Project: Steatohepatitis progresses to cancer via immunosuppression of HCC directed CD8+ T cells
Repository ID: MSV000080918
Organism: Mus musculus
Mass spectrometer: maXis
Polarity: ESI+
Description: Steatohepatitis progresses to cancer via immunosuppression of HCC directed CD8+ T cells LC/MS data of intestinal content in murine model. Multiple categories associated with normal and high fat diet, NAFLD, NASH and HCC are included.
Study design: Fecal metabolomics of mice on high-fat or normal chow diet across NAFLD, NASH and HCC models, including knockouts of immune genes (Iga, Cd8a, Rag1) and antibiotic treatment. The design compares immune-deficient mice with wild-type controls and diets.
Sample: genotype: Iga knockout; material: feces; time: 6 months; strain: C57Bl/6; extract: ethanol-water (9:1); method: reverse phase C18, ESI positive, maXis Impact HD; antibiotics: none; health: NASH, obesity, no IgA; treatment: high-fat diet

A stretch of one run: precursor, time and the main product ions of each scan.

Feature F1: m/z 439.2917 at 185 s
86.094 / 72.3
116.068 / 9.2
120.078 / 27.9
129.099 / 14.5
132.078 / 11.1
159.091 / 9.1
177.109 / 9.1
181.134 / 9.6
183.151 / 31.1
184.152 / 11.0
211.146 / 61.0
215.138 / 15.9
216.139 / 13.4
221.128 / 13.5
229.157 / 49.5
230.128 / 8.9
254.154 / 15.0
324.229 / 70.6
325.230 / 14.0
326.210 / 12.4
437.201 / 12.6
439.294 / 100.0

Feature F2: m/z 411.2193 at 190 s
86.093 / 18.2
110.070 / 20.8
116.067 / 9.1
120.080 / 100.0
121.082 / 8.8
129.100 / 16.6
130.062 / 19.3
136.079 / 11.9
159.090 / 13.1
170.059 / 10.6
187.111 / 22.3
201.117 / 11.5
215.103 / 8.9
226.119 / 9.5
229.122 / 9.0
233.167 / 39.0
261.161 / 28.9
375.203 / 13.5
408.743 / 9.7
409.194 / 12.6
409.232 / 14.5
411.220 / 84.7

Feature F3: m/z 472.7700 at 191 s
86.094 / 42.7
101.071 / 7.4
120.078 / 19.7
121.083 / 7.7
136.074 / 11.2
169.132 / 7.6
175.114 / 11.5
187.106 / 8.3
197.128 / 12.6
215.139 / 24.7
228.134 / 8.7
229.119 / 8.3
229.151 / 14.5
242.149 / 16.8
243.141 / 9.3
352.201 / 11.3
370.213 / 11.2
417.724 / 8.4
428.261 / 45.0
470.217 / 8.1
471.228 / 9.8
472.770 / 100.0

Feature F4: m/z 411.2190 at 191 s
84.080 / 23.2
86.094 / 54.6
119.053 / 20.3
120.049 / 13.9
120.080 / 100.0
129.101 / 32.5
136.077 / 29.8
159.093 / 40.0
170.061 / 20.1
173.126 / 15.5
200.140 / 20.1
213.099 / 18.6
217.131 / 14.9
233.168 / 21.1
234.174 / 13.9
261.157 / 19.7
408.707 / 18.4
408.734 / 17.6
409.220 / 22.8
409.262 / 14.1
409.706 / 15.9
411.220 / 87.8

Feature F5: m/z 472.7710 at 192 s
86.093 / 81.6
116.069 / 11.8
120.076 / 13.9
129.103 / 17.7
215.136 / 25.5
229.159 / 40.9
230.123 / 14.7
230.158 / 14.4
231.176 / 15.9
235.112 / 16.6
242.148 / 25.7
243.136 / 14.7
243.159 / 12.2
272.174 / 20.4
342.199 / 15.2
352.201 / 22.8
428.262 / 38.2
429.269 / 12.2
453.235 / 13.0
464.743 / 11.8
470.281 / 13.2
472.772 / 100.0

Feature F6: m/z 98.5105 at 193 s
77.998 / 29.4
87.002 / 100.0
92.948 / 14.3
96.008 / 98.4
97.010 / 24.6

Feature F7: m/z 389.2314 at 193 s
86.094 / 54.2
116.068 / 15.2
120.080 / 71.9
121.082 / 13.1
129.102 / 22.0
131.082 / 10.7
133.091 / 12.3
147.110 / 14.2
191.092 / 9.9
191.118 / 42.1
217.135 / 17.5
219.105 / 14.2
247.156 / 10.3
260.203 / 15.0
273.130 / 10.5
275.142 / 12.5
277.107 / 10.1
353.228 / 12.7
353.723 / 11.3
386.658 / 9.9
387.227 / 17.0
389.229 / 100.0

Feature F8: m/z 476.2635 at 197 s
86.094 / 28.5
110.070 / 11.9
116.069 / 11.6
120.079 / 36.3
121.084 / 10.0
130.049 / 100.0
131.053 / 14.6
136.077 / 17.4
143.117 / 8.6
171.116 / 10.1
215.140 / 25.3
217.133 / 16.0
219.153 / 8.7
229.155 / 45.5
244.095 / 9.6
261.158 / 9.4
358.212 / 9.5
473.261 / 10.9
473.314 / 8.8
474.282 / 18.9
474.757 / 14.8
476.270 / 31.1

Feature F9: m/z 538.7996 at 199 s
86.094 / 17.3
120.080 / 15.7
136.075 / 15.0
183.148 / 8.3
185.162 / 15.1
197.125 / 8.4
213.126 / 29.3
213.159 / 25.9
233.131 / 12.0
263.140 / 7.1
354.165 / 6.7
432.723 / 100.0
433.226 / 51.0
433.725 / 8.0
434.230 / 7.1
498.500 / 19.1
507.502 / 11.0
510.012 / 8.4
536.312 / 18.7
536.767 / 8.2
537.223 / 6.8
538.799 / 14.8

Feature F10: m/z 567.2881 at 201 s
86.094 / 24.5
116.067 / 13.2
120.078 / 26.0
136.074 / 69.0
159.072 / 10.2
175.119 / 14.8
187.112 / 12.0
191.120 / 10.9
211.141 / 10.4
217.116 / 13.9
219.140 / 10.4
229.151 / 11.4
235.117 / 19.0
265.116 / 23.4
293.107 / 16.0
340.192 / 18.5
437.249 / 17.2
463.234 / 10.4
564.256 / 12.5
565.197 / 13.7
565.333 / 12.5
567.281 / 100.0

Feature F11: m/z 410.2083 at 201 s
84.040 / 28.2
86.094 / 44.9
120.080 / 66.5
129.100 / 32.2
136.079 / 32.6
166.044 / 25.1
172.125 / 20.3
194.121 / 23.8
201.116 / 25.1
215.124 / 24.7
217.131 / 36.1
245.125 / 33.5
246.123 / 24.7
293.136 / 22.5
293.211 / 31.3
313.114 / 26.0
364.196 / 27.8
396.840 / 22.9
403.699 / 21.6
408.231 / 40.1
408.260 / 53.7
410.208 / 100.0

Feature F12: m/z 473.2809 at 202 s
86.095 / 79.1
120.080 / 100.0
136.073 / 31.0
171.113 / 43.9
175.089 / 22.3
185.095 / 25.8
185.166 / 22.3
199.183 / 21.9
201.091 / 25.1
228.139 / 26.5
229.151 / 36.9
314.699 / 83.3
359.166 / 23.3
361.180 / 23.0
388.232 / 31.7
388.736 / 35.9
399.224 / 23.0
456.282 / 27.5
470.751 / 30.0
471.232 / 28.9
471.280 / 26.5
473.281 / 91.3

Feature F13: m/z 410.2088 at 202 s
86.094 / 62.7
104.051 / 26.4
120.078 / 52.9
121.080 / 22.2
129.102 / 42.9
136.076 / 52.4
137.079 / 24.1
150.057 / 22.2
177.087 / 22.6
220.135 / 24.5
245.121 / 49.5
252.159 / 30.2
273.121 / 33.0
293.147 / 26.4
293.207 / 30.2
313.114 / 34.4
334.134 / 22.6
368.160 / 23.1
376.224 / 26.9
408.166 / 34.0
408.704 / 28.8
410.214 / 100.0

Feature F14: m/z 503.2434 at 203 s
86.095 / 13.9
104.053 / 4.0
120.079 / 12.0
121.083 / 5.0
136.074 / 4.4
143.116 / 4.0
159.094 / 4.9
173.127 / 5.1
213.160 / 5.3
226.127 / 3.9
229.156 / 8.7
237.185 / 4.0
243.080 / 4.0
289.180 / 6.6
307.193 / 8.7
400.209 / 4.5
485.233 / 17.7
486.228 / 5.9
500.275 / 6.9
500.344 / 6.0
501.282 / 4.3
503.243 / 100.0

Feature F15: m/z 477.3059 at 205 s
86.094 / 77.7
120.082 / 27.4
147.113 / 14.3
155.081 / 15.2
185.163 / 24.4
199.180 / 67.2
200.143 / 15.8
200.189 / 11.7
211.142 / 10.3
213.160 / 15.1
215.138 / 24.0
227.177 / 100.0
228.180 / 13.9
249.126 / 9.6
263.141 / 11.8
284.124 / 35.4
285.129 / 11.9
340.263 / 45.3
341.260 / 11.2
364.222 / 36.8
475.292 / 13.9
477.305 / 74.5

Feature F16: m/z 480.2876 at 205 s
86.094 / 100.0
120.078 / 23.7
136.077 / 13.7
137.059 / 11.8
155.080 / 25.3
185.164 / 71.1
186.166 / 13.2
199.182 / 69.9
200.140 / 19.8
213.159 / 42.2
217.118 / 20.9
227.175 / 73.8
228.135 / 15.2
228.177 / 12.9
284.125 / 59.2
307.682 / 12.5
340.262 / 25.2
364.223 / 17.3
477.307 / 33.4
477.806 / 23.7
478.302 / 19.8
480.290 / 48.8

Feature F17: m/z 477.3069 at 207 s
86.094 / 76.8
87.098 / 7.9
120.079 / 8.9
147.111 / 9.7
155.080 / 22.2
185.163 / 29.8
199.181 / 55.5
200.138 / 9.7
213.163 / 25.5
217.127 / 8.6
227.176 / 100.0
284.123 / 29.8
285.123 / 7.7
307.679 / 10.0
327.204 / 8.7
340.259 / 31.4
341.261 / 7.6
364.224 / 27.4
364.725 / 11.2
430.756 / 8.0
475.292 / 12.1
477.305 / 68.1

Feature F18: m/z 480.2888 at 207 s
86.095 / 100.0
120.080 / 18.5
155.081 / 15.4
185.122 / 10.8
185.166 / 45.4
199.181 / 64.6
200.140 / 24.6
200.185 / 10.4
213.160 / 35.7
217.119 / 14.0
227.177 / 66.1
228.136 / 11.7
228.183 / 10.4
284.124 / 21.8
307.679 / 12.1
327.209 / 10.4
340.259 / 16.1
364.224 / 20.7
477.306 / 37.1
477.811 / 37.0
478.312 / 19.1
480.287 / 73.5

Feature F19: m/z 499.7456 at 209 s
86.095 / 45.9
120.079 / 16.9
136.074 / 36.6
145.061 / 18.0
159.089 / 13.3
169.074 / 13.3
171.106 / 13.7
201.124 / 100.0
202.127 / 25.2
215.138 / 26.0
229.120 / 32.3
229.154 / 31.1
230.159 / 15.0
278.156 / 15.4
286.169 / 17.7
380.150 / 14.8
481.149 / 13.3
490.746 / 15.9
491.254 / 17.8
496.801 / 25.8
497.239 / 17.8
499.750 / 29.8

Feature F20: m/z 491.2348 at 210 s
86.095 / 22.0
104.051 / 8.9
110.071 / 11.6
116.067 / 10.3
120.078 / 44.0
136.076 / 8.9
145.059 / 19.9
201.107 / 9.9
215.143 / 14.1
219.150 / 10.0
229.104 / 27.9
229.157 / 34.7
261.155 / 8.8
263.139 / 12.5
277.151 / 9.6
360.188 / 10.7
376.169 / 30.0
388.719 / 10.2
465.155 / 9.3
489.230 / 13.3
489.275 / 12.7
491.235 / 100.0

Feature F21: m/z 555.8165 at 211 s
86.094 / 68.7
101.069 / 30.8
136.075 / 100.0
187.146 / 35.1
201.125 / 38.4
214.123 / 32.7
215.139 / 46.4
217.135 / 31.8
228.131 / 33.2
242.150 / 35.1
245.131 / 67.8
257.160 / 37.0
299.137 / 44.1
327.132 / 29.4
343.190 / 32.2
354.176 / 33.2
441.217 / 33.2
553.299 / 33.6
553.650 / 51.2
553.989 / 34.1
554.306 / 91.5
555.818 / 33.6

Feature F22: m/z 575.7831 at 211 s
86.094 / 67.5
116.067 / 37.8
120.080 / 83.5
136.074 / 88.8
147.119 / 33.0
173.125 / 46.3
199.182 / 42.0
201.122 / 100.0
217.132 / 42.0
245.133 / 39.4
265.158 / 37.8
314.132 / 42.6
442.273 / 33.0
443.716 / 42.6
463.262 / 58.0
517.241 / 68.1
536.284 / 33.0
573.290 / 43.6
573.400 / 39.9
573.768 / 38.8
573.838 / 36.2
575.782 / 46.3

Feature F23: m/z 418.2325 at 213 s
86.095 / 20.6
110.071 / 8.4
120.078 / 9.3
130.063 / 15.5
138.054 / 9.0
144.121 / 7.4
159.090 / 18.0
170.056 / 10.9
186.128 / 7.7
187.084 / 7.0
205.093 / 5.8
213.162 / 8.3
227.110 / 7.4
242.129 / 5.8
258.163 / 20.3
272.174 / 9.8
286.156 / 24.4
321.176 / 11.0
335.188 / 6.1
416.225 / 13.2
416.259 / 17.5
418.231 / 100.0

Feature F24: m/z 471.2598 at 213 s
86.094 / 32.7
116.069 / 21.4
120.078 / 33.3
121.083 / 12.0
129.099 / 14.0
156.078 / 17.4
159.094 / 23.6
187.086 / 16.8
195.112 / 12.4
197.126 / 14.0
214.154 / 26.5
215.139 / 12.8
229.155 / 14.2
230.119 / 16.4
244.166 / 12.6
276.168 / 12.8
341.220 / 13.0
355.233 / 31.7
356.235 / 13.6
469.234 / 17.2
469.287 / 33.3
471.257 / 100.0

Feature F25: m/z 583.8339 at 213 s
118.087 / 50.7
120.078 / 100.0
127.081 / 40.7
129.100 / 71.3
159.093 / 47.3
187.110 / 52.7
201.124 / 47.3
207.120 / 38.7
226.115 / 40.0
228.117 / 38.0
244.104 / 54.0
282.125 / 63.3
300.166 / 44.0
311.180 / 47.3
413.216 / 38.7
514.228 / 48.0
525.812 / 54.7
526.301 / 51.3
559.201 / 38.0
581.305 / 66.0
581.339 / 86.7
582.305 / 48.7

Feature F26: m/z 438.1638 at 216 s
84.082 / 6.8
86.094 / 15.9
129.100 / 6.8
131.085 / 8.2
180.099 / 6.2
181.097 / 6.2
187.109 / 6.4
193.062 / 8.6
209.137 / 7.8
215.138 / 7.0
229.123 / 6.1
229.156 / 12.8
293.094 / 6.1
307.100 / 6.8
323.103 / 14.2
334.190 / 8.3
341.114 / 9.0
387.259 / 15.6
401.279 / 8.6
420.151 / 18.0
436.272 / 6.2
438.165 / 100.0

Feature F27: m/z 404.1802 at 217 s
86.095 / 32.3
120.082 / 18.5
126.048 / 16.3
138.057 / 29.8
187.143 / 39.4
215.134 / 27.7
229.151 / 24.6
230.116 / 18.5
233.133 / 13.5
245.133 / 16.6
261.119 / 13.2
273.121 / 20.9
289.116 / 14.8
307.118 / 14.8
309.207 / 17.8
331.216 / 13.5
349.159 / 13.5
364.225 / 14.8
384.180 / 14.1
386.167 / 24.6
387.256 / 21.9
404.183 / 100.0

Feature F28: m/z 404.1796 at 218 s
110.070 / 18.9
116.068 / 15.9
129.099 / 13.8
147.113 / 17.3
159.091 / 13.8
175.115 / 13.5
187.141 / 33.0
193.087 / 14.1
202.125 / 24.6
223.155 / 12.4
229.152 / 20.3
230.118 / 44.6
331.188 / 13.5
350.196 / 12.7
351.061 / 17.0
353.247 / 15.1
369.234 / 34.6
385.185 / 13.5
389.198 / 13.0
402.200 / 17.0
402.246 / 21.9
404.176 / 100.0

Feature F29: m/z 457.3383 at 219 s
86.094 / 51.1
116.069 / 16.8
120.078 / 11.5
143.119 / 8.5
182.117 / 10.9
185.165 / 45.4
199.178 / 11.0
207.113 / 20.0
213.160 / 45.5
215.138 / 25.3
227.175 / 13.8
229.156 / 12.2
235.107 / 11.7
245.186 / 87.2
326.244 / 47.6
327.247 / 9.2
341.174 / 9.3
342.174 / 8.5
345.181 / 9.7
447.249 / 8.7
455.333 / 14.3
457.341 / 100.0

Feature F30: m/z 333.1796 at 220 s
86.093 / 2.5
97.097 / 2.6
149.062 / 2.6
172.113 / 4.6
175.147 / 2.8
192.139 / 2.9
200.066 / 2.9
213.122 / 3.7
218.118 / 8.9
223.154 / 3.3
233.163 / 3.9
236.126 / 41.8
237.129 / 12.5
269.737 / 2.6
275.178 / 2.9
280.798 / 2.9
300.145 / 2.7
312.674 / 3.0
313.197 / 3.9
316.093 / 3.0
331.203 / 11.0
333.181 / 100.0
